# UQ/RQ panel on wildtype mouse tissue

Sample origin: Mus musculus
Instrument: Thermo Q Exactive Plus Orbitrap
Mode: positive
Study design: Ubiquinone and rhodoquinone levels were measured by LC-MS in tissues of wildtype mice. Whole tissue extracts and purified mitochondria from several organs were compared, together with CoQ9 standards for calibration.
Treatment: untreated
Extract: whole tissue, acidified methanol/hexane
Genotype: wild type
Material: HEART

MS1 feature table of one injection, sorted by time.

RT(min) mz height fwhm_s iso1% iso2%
0.29 774.601 1.6e4 3 - -
0.32 760.220 1.5e4 36 - -
0.33 817.713 1.5e4 3 - -
0.33 864.562 1.4e4 5 - -
0.34 817.691 1.3e4 3 - -
0.38 864.571 1.2e4 3 - -
0.38 708.516 1.6e4 1 - -
0.38 680.482 1.4e4 4 - -
0.39 801.681 1.5e4 1 - -
0.39 860.516 1.4e4 2 - -
0.40 817.713 1.5e4 1 - -
0.42 724.451 1.2e4 3 - -
0.43 878.572 1.3e4 10 - -
0.44 860.511 1.6e4 1 - -
0.44 839.564 1.2e4 19 - -
0.44 702.434 2.1e4 4 83 -
0.45 680.411 2.6e4 3 - -
0.45 680.928 1.7e4 4 - -
0.45 832.595 1.2e4 3 - -
0.45 658.410 3.2e4 4 65 -
0.45 614.386 3.1e4 4 59 -
0.45 912.560 1.4e4 11 - -
0.45 724.953 1.3e4 1 - -
0.45 817.715 2.3e4 2 - -
0.45 709.505 1.1e4 3 - -
0.46 834.601 1.6e4 1 - -
0.46 890.577 2.0e4 2 - -
0.46 839.542 1.8e4 4 - -
0.46 680.425 1.5e4 2 - -
0.46 882.603 1.5e4 5 - -
0.47 642.516 1.4e4 3 - -
0.47 847.627 1.2e4 6 - -
0.47 742.545 2.4e4 3 39 -
0.47 748.602 1.9e4 2 - -
0.47 749.531 1.5e4 3 - -
0.47 820.601 1.1e4 3 - -
0.47 718.543 3.1e4 5 35 -
0.47 881.607 2.5e4 13 - -
0.47 634.454 2.2e4 4 - -
0.47 793.568 2.0e4 5 - -
0.47 730.575 1.9e4 4 51 -
0.47 722.499 1.7e4 3 - -
0.47 702.426 1.6e4 2 - -
0.47 865.578 1.3e4 13 - -
0.47 768.566 2.9e4 4 - -
0.47 834.617 2.8e4 2 36 -
0.47 720.559 2.5e4 4 - -
0.47 678.479 2.2e4 4 48 -
0.47 800.627 2.1e4 4 - -
0.47 725.518 2.0e4 3 - -
0.47 780.559 1.9e4 4 56 -
0.47 672.525 1.5e4 2 - -
0.47 764.603 1.4e4 1 - -
0.47 723.505 1.3e4 4 - -
0.47 776.568 1.2e4 5 - -
0.48 801.693 3.2e4 5 63 24
0.48 928.775 2.5e4 3 72 -
0.48 871.704 2.1e4 4 - -
0.48 772.592 2.1e4 5 - -
0.48 903.583 2.0e4 7 - -
0.48 890.579 1.9e4 5 - -
0.48 806.571 1.9e4 5 - -
0.48 846.612 1.9e4 3 - -
0.48 675.499 1.8e4 4 54 -
0.48 665.462 1.6e4 8 - -
0.48 644.497 1.6e4 3 - -
0.48 824.612 1.3e4 4 - -
0.48 928.585 1.3e4 7 75 -
0.48 702.538 1.2e4 6 - -
0.48 701.514 1.2e4 3 - -
0.48 757.561 1.1e4 4 - -
0.48 750.539 1.6e4 4 51 -
0.48 732.556 1.6e4 4 - -
0.48 830.670 1.5e4 3 57 -
0.48 703.537 1.4e4 2 - -
0.48 892.651 1.3e4 3 - -
0.48 716.542 1.3e4 4 - -
0.48 744.561 3.0e4 4 43 -
0.48 766.549 3.0e4 7 - -
0.48 620.441 2.8e4 7 31 -
0.48 708.503 2.7e4 8 51 -
0.48 752.534 1.8e4 3 - -
0.48 653.423 1.6e4 1 - -
0.48 769.561 1.5e4 2 - -
0.48 600.474 1.3e4 1 - -
0.48 721.561 1.2e4 3 - -
0.48 697.458 1.1e4 1 - -
0.48 907.612 2.7e4 14 - -
0.48 696.438 2.6e4 1 - -
0.48 864.559 2.2e4 10 - -
0.48 648.381 1.3e4 1 - -
0.48 773.596 1.1e4 3 - -
0.49 913.579 1.2e4 9 - -
0.49 860.522 1.9e4 6 - -
0.50 859.529 2.0e4 20 - -
0.50 876.556 2.2e4 15 - -
0.50 772.587 1.2e4 3 - -
0.51 834.603 1.3e4 2 - -
0.51 878.579 1.3e4 1 - -
0.52 802.677 1.2e4 3 - -
0.52 800.621 1.1e4 2 - -
0.53 877.559 1.2e4 14 - -
0.53 890.586 1.4e4 2 - -
0.54 680.481 1.2e4 4 - -
0.54 844.676 1.1e4 1 - -
0.57 838.552 1.3e4 1 - -
0.60 907.602 1.3e4 2 - -
0.62 942.486 2.0e4 10 - -
0.62 931.520 1.9e4 22 - -
0.62 957.528 1.3e4 36 - -
0.62 912.559 1.5e4 5 - -
0.63 736.579 2.7e4 164 - -
0.63 774.604 1.8e4 3 - -
0.63 834.604 1.2e4 6 - -
0.63 817.715 1.8e4 13 - -
0.64 861.541 1.2e4 2 - -
0.64 846.616 1.4e4 3 43 -
0.65 634.449 1.2e4 5 57 -
0.65 801.692 1.8e4 8 - -
0.65 864.555 1.5e4 2 - -
0.65 772.587 1.1e4 9 - -
0.66 890.581 1.6e4 2 - -
0.68 774.607 2.0e4 3 - -
0.68 817.692 1.3e4 1 - -
0.68 675.499 1.2e4 3 44 -
0.69 890.580 1.6e4 4 - -
0.69 846.627 1.1e4 3 - -
0.69 675.509 1.8e4 2 - -
0.69 674.507 2.5e4 2 - -
0.69 870.699 1.8e4 16 - -
0.69 693.525 1.3e4 24 - -
0.70 844.696 2.5e4 18 - -
0.71 760.221 1.4e4 39 55 -
0.71 614.444 2.1e4 2 43 -
0.72 732.547 2.1e4 3 - -
0.72 718.543 1.6e4 22 47 -
0.72 877.560 1.4e4 13 - -
0.72 742.543 1.3e4 26 49 -
0.72 854.577 1.5e4 17 - -
0.72 865.576 1.3e4 7 - -
0.72 800.628 1.3e4 3 - -
0.72 928.585 1.2e4 11 - -
0.73 881.606 2.5e4 24 68 -
0.73 766.551 2.1e4 31 - -
0.74 876.556 2.4e4 28 - -
0.74 878.573 1.3e4 12 - -
0.75 680.482 1.7e4 3 48 -
0.75 653.550 1.6e4 121 53 -
0.75 833.442 1.3e4 2 - -
0.75 845.678 1.2e4 10 - -
0.77 610.184 2.3e4 67 - -
0.77 801.690 1.7e4 3 - -
0.78 864.571 1.2e4 2 - -
0.79 774.603 1.7e4 9 - -
0.80 768.559 1.6e4 15 - -
0.80 720.559 1.7e4 29 - -
0.83 886.547 2.1e4 10 - -
0.83 846.621 1.6e4 7 - -
0.83 903.576 1.5e4 30 - -
0.84 864.562 1.9e4 35 - -
0.84 931.519 1.9e4 25 50 -
0.85 841.574 2.2e4 57 - -
0.85 834.240 1.1e4 8 - -
0.85 839.564 1.2e4 14 - -
0.85 817.717 1.7e4 2 - -
0.88 802.678 1.1e4 17 - -
0.88 801.693 2.0e4 26 - -
0.88 860.521 1.5e4 5 - -
0.88 824.603 1.2e4 2 - -
0.88 878.569 1.2e4 6 - -
0.89 619.518 1.3e4 2 44 -
0.90 886.543 2.2e4 11 - -
0.91 709.498 2.2e4 3 - -
0.92 844.696 2.6e4 12 - -
0.94 820.599 1.3e4 4 - -
0.95 708.504 2.0e4 14 - -
0.96 621.443 2.3e4 2 - -
0.96 845.679 1.4e4 39 - -
0.97 846.623 1.3e4 5 - -
0.97 631.560 1.2e4 15 - -
0.97 776.569 2.0e4 3 39 -
0.98 774.603 1.5e4 2 - -
0.98 844.670 1.6e4 1 - -
0.99 817.694 1.5e4 1 - -
0.99 878.574 1.1e4 9 - -
1.00 732.546 2.9e4 3 48 -
1.00 746.577 1.9e4 26 - -
1.01 817.714 1.6e4 7 - -
1.01 834.608 1.2e4 5 - -
1.01 942.488 1.5e4 29 - -
1.02 774.606 1.7e4 8 - -
1.02 722.505 1.4e4 4 - -
1.02 881.612 1.5e4 4 - -
1.02 744.562 1.6e4 63 - -
1.03 601.524 2.2e4 8 - -
1.03 863.564 3.1e4 106 - -
1.04 746.571 1.5e4 1 - -
1.04 600.473 1.1e4 1 - -
1.05 601.516 1.7e4 2 - -
1.07 846.624 1.3e4 11 - -
